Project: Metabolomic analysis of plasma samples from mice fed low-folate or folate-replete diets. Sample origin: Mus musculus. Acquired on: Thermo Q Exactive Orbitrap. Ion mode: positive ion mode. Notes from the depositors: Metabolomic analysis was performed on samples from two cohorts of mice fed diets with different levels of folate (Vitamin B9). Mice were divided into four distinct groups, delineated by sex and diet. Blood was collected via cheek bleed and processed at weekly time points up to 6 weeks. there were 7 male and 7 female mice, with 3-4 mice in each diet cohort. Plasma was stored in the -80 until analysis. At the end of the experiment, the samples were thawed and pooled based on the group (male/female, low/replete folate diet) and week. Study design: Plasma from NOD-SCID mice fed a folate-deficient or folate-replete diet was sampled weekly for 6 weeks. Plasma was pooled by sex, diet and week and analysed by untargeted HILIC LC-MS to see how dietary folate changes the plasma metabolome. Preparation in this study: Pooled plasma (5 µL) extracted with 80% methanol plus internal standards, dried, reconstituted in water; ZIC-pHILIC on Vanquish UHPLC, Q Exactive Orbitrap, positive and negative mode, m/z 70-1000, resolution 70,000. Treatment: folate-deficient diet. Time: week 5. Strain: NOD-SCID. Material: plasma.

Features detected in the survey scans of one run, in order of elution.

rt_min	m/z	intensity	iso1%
1.92	483.327	6.4e5	-
1.92	109.101	4.6e5	-
1.92	113.060	4.1e5	-
1.92	520.648	3.5e5	-
1.94	237.148	5.7e5	-
1.94	496.625	5.7e5	-
1.94	217.107	5.2e5	-
1.94	104.105	5.1e5	-
1.94	527.297	4.5e5	-
1.94	123.080	4.4e5	-
1.94	371.326	4.2e5	-
1.94	118.065	3.1e5	-
1.94	885.366	3.0e5	-
1.94	200.164	2.8e5	-
1.94	512.362	2.1e5	-
1.96	272.222	7.6e5	-
1.96	479.296	6.8e5	-
1.96	163.133	5.8e5	-
1.96	496.640	5.7e5	-
1.96	540.366	5.6e5	-
1.96	791.623	5.2e5	-
1.96	124.083	5.1e5	-
1.96	115.075	3.4e5	-
1.96	92.844	3.1e5	-
1.96	212.101	3.0e5	-
1.97	255.159	4.8e5	-
1.97	610.539	4.7e5	-
1.97	652.411	3.8e5	-
1.97	95.085	2.0e5	-
1.99	87.623	3.9e5	-
1.99	241.154	3.1e5	-
1.99	368.279	3.0e5	-
1.99	344.279	2.5e5	-
1.99	258.110	2.3e5	-
2.01	506.360	6.2e5	-
2.01	71.072	4.5e5	-
2.01	92.732	4.2e5	-
2.01	496.280	3.9e5	-
2.01	509.342	3.5e5	-
2.01	183.102	3.4e5	-
2.01	240.196	3.4e5	-
2.01	87.734	1.9e5	-
2.03	233.102	4.3e5	-
2.03	258.206	2.0e5	-
2.05	90.066	7.6e5	-
2.05	179.128	7.3e5	-
2.05	469.312	4.3e5	-
2.05	89.729	4.0e5	-
2.05	240.232	4.0e5	-
2.05	243.207	3.6e5	-
2.07	512.335	7.7e5	30
2.07	181.159	7.4e5	-
2.07	371.227	4.9e5	-
2.07	370.295	4.4e5	-
2.07	166.144	4.1e5	-
2.07	184.069	4.1e5	-
2.07	124.112	3.7e5	-
2.07	90.177	3.7e5	-
2.07	502.327	3.6e5	-
2.07	121.101	3.5e5	-
2.07	195.138	2.0e5	-
2.07	142.123	1.8e5	-
2.09	211.144	6.6e5	-
2.09	245.175	4.4e5	-
2.09	173.133	4.0e5	-
2.11	158.118	6.5e5	-
2.11	814.685	6.3e5	-
2.11	311.222	6.1e5	-
2.11	157.084	4.4e5	-
2.11	360.362	4.2e5	-
2.11	139.112	2.8e5	-
2.11	574.316	2.4e5	-
2.11	249.185	1.6e5	-
2.13	83.060	7.3e5	-
2.13	533.325	5.0e5	-
2.13	277.181	4.6e5	-
2.13	167.107	3.2e5	-
2.15	248.128	7.6e5	-
2.15	107.070	6.2e5	-
2.15	166.159	5.2e5	-
2.15	86.060	4.7e5	-
2.15	480.277	4.1e5	-
2.15	516.300	3.7e5	-
2.15	593.333	3.6e5	-
2.15	149.132	3.6e5	-
2.15	92.732	3.0e5	-
2.15	180.102	2.5e5	-
2.17	192.159	6.4e5	-
2.17	314.232	6.1e5	-
2.17	197.128	5.7e5	-
2.17	619.163	5.4e5	-
2.17	214.144	5.3e5	-
2.17	155.107	5.1e5	-
2.17	207.124	4.4e5	-
2.17	240.159	3.8e5	-
2.17	229.101	3.2e5	-
2.17	193.134	3.2e5	-
2.17	181.097	2.7e5	-
2.17	817.648	2.6e5	-
2.17	384.221	2.2e5	-
2.17	339.289	2.1e5	-
2.17	227.139	1.8e5	-
2.17	167.143	1.6e5	-
2.17	125.096	1.5e5	-
2.19	426.321	6.2e5	-
2.19	177.112	6.0e5	-
2.19	174.113	6.0e5	-
2.19	317.196	5.9e5	-
2.19	158.081	5.8e5	-
2.19	310.201	5.7e5	-
2.19	287.232	5.6e5	-
2.19	189.113	5.5e5	-
2.19	216.159	5.2e5	-
2.19	402.233	5.0e5	-
2.19	202.107	4.4e5	-
2.19	170.154	4.4e5	-
2.19	242.175	4.4e5	-
2.19	185.128	3.6e5	-
2.19	231.170	2.9e5	-
2.19	123.117	2.7e5	-
2.19	92.007	2.2e5	-
2.19	221.154	2.1e5	-
2.19	112.076	2.0e5	-
2.19	863.632	1.9e5	-
2.19	106.086	1.9e5	-
2.21	92.008	6.5e5	-
2.21	84.044	6.1e5	-
2.21	621.313	5.1e5	-
2.21	92.045	4.7e5	-
2.21	91.971	4.5e5	-
2.21	358.207	3.5e5	-
2.21	184.060	2.8e5	-
2.21	689.557	2.7e5	-
2.21	87.287	2.6e5	-
2.21	92.602	2.2e5	-
2.21	816.415	2.1e5	-
2.21	91.970	2.0e5	-
2.21	92.044	1.9e5	-
2.21	324.189	1.7e5	-
2.23	412.209	6.9e5	-
2.23	248.170	4.0e5	-
2.23	621.063	3.6e5	-
2.23	168.066	3.5e5	-
2.23	245.138	3.5e5	-
2.23	150.027	2.3e5	-
2.23	911.476	2.3e5	-
2.23	162.091	1.9e5	-
2.23	794.566	1.8e5	-
2.23	361.366	1.5e5	-
2.25	195.113	2.7e5	-
2.25	815.694	2.7e5	-
2.25	804.069	1.9e5	99
2.25	797.586	1.7e5	-
2.26	212.149	2.6e5	-
2.26	213.113	1.9e5	-
2.26	636.164	1.8e5	-
2.28	120.081	6.9e5	-
2.28	208.097	4.8e5	-
2.28	279.134	3.9e5	-
2.28	786.657	3.3e5	-
2.28	87.063	3.1e5	-
2.28	621.564	2.4e5	-
2.28	315.174	1.5e5	-
2.28	860.613	1.1e5	-
2.30	194.085	5.6e5	-
2.30	166.086	4.5e5	-
2.30	842.403	2.4e5	139
2.30	828.549	2.3e5	-
2.30	176.128	2.1e5	-
2.30	212.109	1.5e5	-
2.30	796.524	1.5e5	-
2.30	824.554	1.4e5	-
2.30	635.158	1.3e5	-
2.30	146.060	1.3e5	-
2.32	240.084	5.6e5	-
2.32	128.107	2.6e5	-
2.32	840.398	2.1e5	-
2.32	628.537	1.9e5	-
2.32	92.732	1.6e5	-
2.34	856.579	1.6e5	-
2.34	841.066	1.4e5	-
2.34	747.607	1.3e5	-
2.34	175.148	1.2e5	-
2.34	637.559	1.2e5	-
2.34	92.083	1.1e5	-
2.34	198.113	9.7e4	-
2.34	123.040	9.1e4	-
2.36	212.085	4.5e5	-
2.36	758.495	2.9e5	-
2.36	212.175	1.7e5	-
2.36	887.562	1.7e5	-
2.36	838.557	1.3e5	-
2.36	124.043	1.2e5	-
2.38	864.575	1.9e5	-
2.38	86.096	1.5e5	-
2.38	106.065	1.4e5	-
2.38	261.189	1.1e5	-
2.38	78.174	8.8e4	-
2.40	251.150	3.7e5	-
2.40	184.133	1.7e5	-
